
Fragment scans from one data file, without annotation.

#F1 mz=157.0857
79.055 574
105.070 726
107.086 999

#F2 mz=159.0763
65.039 293
81.070 636
109.076 999

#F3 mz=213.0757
65.039 405
79.055 999
105.070 780
119.061 408
163.076 894

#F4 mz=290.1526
55.055 458
67.055 767
91.055 861
155.086 509
169.123 760
221.117 583
229.123 999
240.153 833

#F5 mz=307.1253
96.069 254
229.123 291
257.125 999

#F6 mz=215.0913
79.055 288
91.055 427
107.086 286
165.091 999

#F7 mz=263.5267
64.216 518
85.135 519
105.158 555
213.527 999

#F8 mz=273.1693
87.021 516
219.664 583
223.169 999

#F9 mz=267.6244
113.061 647
157.065 634
217.624 999

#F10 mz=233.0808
53.390 423
65.144 415
116.107 999
183.081 763

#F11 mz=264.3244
53.003 369
57.071 999
214.324 271

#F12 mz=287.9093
87.903 388
129.070 404
157.102 385
217.957 999
237.909 405

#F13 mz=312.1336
63.958 400
88.076 656
226.198 999
262.134 589

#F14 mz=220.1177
83.086 772
97.102 919
117.070 241
125.096 963
152.107 291
170.118 999

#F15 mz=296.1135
55.055 255
56.050 999
71.086 467
86.061 297
116.053 369
122.081 521
246.113 260

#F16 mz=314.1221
58.066 535
60.045 252
80.050 260
88.040 442
96.045 453
107.070 318
134.045 337
246.134 427
264.122 999

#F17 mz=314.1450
60.045 268
68.050 374
85.029 517
172.060 371
264.056 268
264.145 999

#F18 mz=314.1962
58.066 999
107.049 446
264.196 897

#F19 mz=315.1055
72.045 653
117.091 999
175.133 552
215.866 347
265.105 601

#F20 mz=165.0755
57.071 798
87.045 678
115.076 999

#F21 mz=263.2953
57.071 494
100.076 456
101.079 428
115.112 999
156.138 350

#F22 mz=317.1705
74.061 232
145.065 359
267.171 999

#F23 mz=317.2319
57.071 306
95.086 999
211.627 564
267.232 324

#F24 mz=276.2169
55.055 999
65.039 420
79.055 719
93.070 547
171.175 549
179.180 655
226.217 337

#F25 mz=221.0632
83.086 999
101.996 272
120.033 417
138.044 330
171.063 531

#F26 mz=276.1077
56.050 999
72.081 786
89.039 304
115.054 469
116.107 594
135.044 261
163.050 544
226.108 695

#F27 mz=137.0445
71.075 370
72.081 999
87.045 479

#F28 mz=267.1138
59.050 604
73.029 999
136.922 505
168.094 470
208.982 616
217.114 764

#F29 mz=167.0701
91.055 603
107.086 999
117.070 342

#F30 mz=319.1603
57.034 649
89.060 537
101.060 999
135.081 256
225.134 243
251.201 435
269.160 674

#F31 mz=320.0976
99.044 308
133.050 793
189.076 250
253.092 999
270.098 286

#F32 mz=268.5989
58.998 678
79.055 709
91.055 999
105.070 999

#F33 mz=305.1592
79.055 393
81.070 999
123.117 671
140.144 487
255.159 238

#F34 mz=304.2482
57.071 288
70.066 238
86.061 391
254.248 999

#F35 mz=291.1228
81.070 961
91.055 999
154.006 657
199.112 823
241.123 914

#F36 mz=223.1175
67.055 956
91.055 232
109.101 999
137.096 257
173.117 840

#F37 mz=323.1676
103.055 242
105.070 961
142.078 396
157.101 602
180.094 249
199.112 277
213.128 999
273.168 650

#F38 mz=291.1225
60.254 636
81.070 686
213.127 891
241.122 999

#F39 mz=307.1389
71.086 713
74.061 999
162.076 570
257.139 264

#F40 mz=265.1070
105.034 999
111.081 433
128.062 266
155.086 376
168.094 246
183.117 427
215.107 403

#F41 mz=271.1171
57.071 999
217.159 287
221.117 235

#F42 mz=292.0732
93.034 345
95.005 568
121.029 999
128.062 575
141.070 253
171.036 820
190.050 577
205.086 646
242.073 360

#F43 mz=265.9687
95.086 630
147.416 497
173.052 999
215.969 842

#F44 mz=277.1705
59.050 873
73.029 291
97.011 227
101.060 478
122.032 372
131.071 999
149.024 927
227.171 244

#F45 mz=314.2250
113.071 999
150.027 229
264.225 226

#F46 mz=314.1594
55.019 280
70.066 307
86.097 865
104.026 446
131.049 408
161.060 579
193.086 398
222.113 369
264.159 999

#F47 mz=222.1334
95.086 532
109.101 344
154.123 999
172.133 957

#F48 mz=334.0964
55.055 297
70.066 352
85.029 237
99.044 304
103.039 478
115.039 654
127.039 317
133.050 999
171.014 261
204.934 251
249.097 779
267.072 790
284.096 402

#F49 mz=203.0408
110.035 235
135.030 240
152.057 999
153.041 472

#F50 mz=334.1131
59.050 768
70.066 305
103.039 402
115.039 564
127.039 232
163.060 409
171.014 248
209.066 999
249.097 697
256.110 342
267.072 660
284.113 319

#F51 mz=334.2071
89.060 999
177.112 681
284.207 617
